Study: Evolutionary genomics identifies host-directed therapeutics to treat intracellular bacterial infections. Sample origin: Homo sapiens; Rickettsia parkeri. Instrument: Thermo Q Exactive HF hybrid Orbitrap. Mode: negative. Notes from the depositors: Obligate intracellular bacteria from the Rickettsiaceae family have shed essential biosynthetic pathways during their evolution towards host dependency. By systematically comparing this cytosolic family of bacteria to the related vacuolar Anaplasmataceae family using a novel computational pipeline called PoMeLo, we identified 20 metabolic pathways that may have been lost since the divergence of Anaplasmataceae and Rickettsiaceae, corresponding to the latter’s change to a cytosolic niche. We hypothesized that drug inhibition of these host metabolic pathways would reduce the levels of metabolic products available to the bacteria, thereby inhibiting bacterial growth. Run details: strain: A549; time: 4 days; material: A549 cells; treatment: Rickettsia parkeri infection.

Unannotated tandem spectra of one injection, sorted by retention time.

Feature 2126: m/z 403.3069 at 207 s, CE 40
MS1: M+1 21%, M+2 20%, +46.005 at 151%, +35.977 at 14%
mz|Relative intensity (%)
57.8918|53.5
61.9870|72.9
177.0443|50.0
284.8987|55.6
301.7777|68.8
403.3097|100.0

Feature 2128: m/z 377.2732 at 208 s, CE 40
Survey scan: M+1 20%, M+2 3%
mz|Relative intensity (%)
57.9332|23.9
86.0234|24.0
136.0820|27.5
169.8667|26.4
243.0792|34.3
301.7768|100.0

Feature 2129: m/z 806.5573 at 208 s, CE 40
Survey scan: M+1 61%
mz|Relative intensity (%)
59.0126|24.6
72.9065|20.7
222.0170|25.7
253.2171|100.0
271.2299|31.6
301.7741|52.8
301.8138|36.0
720.6861|24.4
732.5105|50.3

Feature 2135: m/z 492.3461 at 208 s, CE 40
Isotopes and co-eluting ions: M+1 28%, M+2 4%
mz|Relative intensity (%)
78.9578|96.6
121.9998|6.2
140.0106|15.0
196.0374|28.7
295.3014|11.2
492.3460|100.0

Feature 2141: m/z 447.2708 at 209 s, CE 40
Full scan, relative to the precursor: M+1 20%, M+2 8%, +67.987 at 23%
mz|Relative intensity (%)
59.0126|57.4
72.9224|6.6
103.9110|7.6
141.0157|24.2
150.0674|7.5
283.2638|100.0
301.8079|9.2
365.2666|77.5
437.4360|6.5

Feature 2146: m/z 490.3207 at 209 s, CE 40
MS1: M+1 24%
mz|Relative intensity (%)
77.9804|4.7
79.9558|5.2
121.9544|71.4
124.0065|12.5
214.1931|5.3
301.8031|8.9
339.3274|67.9
462.4955|5.5
490.3162|100.0

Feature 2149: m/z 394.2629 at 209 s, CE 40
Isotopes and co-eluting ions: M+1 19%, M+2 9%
mz|Relative intensity (%)
59.0128|6.0
61.9871|100.0
143.1221|4.8
182.8862|4.4
200.0981|4.4
301.7815|12.0

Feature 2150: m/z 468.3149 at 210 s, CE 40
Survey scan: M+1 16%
mz|Relative intensity (%)
283.2645|100.0
301.7787|5.5

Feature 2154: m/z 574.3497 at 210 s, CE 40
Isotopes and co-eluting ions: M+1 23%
mz|Relative intensity (%)
61.9873|5.7
78.9579|62.4
122.0002|4.5
140.0108|6.5
145.1246|4.3
196.0372|28.6
301.7922|15.3
363.1385|4.1
492.3472|100.0
538.2703|4.0

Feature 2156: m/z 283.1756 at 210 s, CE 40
mz|Relative intensity (%)
283.1710|0.7
283.2642|100.0
283.3368|0.9

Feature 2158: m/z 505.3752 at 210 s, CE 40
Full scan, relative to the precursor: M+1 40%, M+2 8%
mz|Relative intensity (%)
59.0125|100.0
301.7874|8.3
445.3564|7.4

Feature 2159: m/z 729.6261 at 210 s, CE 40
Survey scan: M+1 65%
mz|Relative intensity (%)
283.2642|100.0
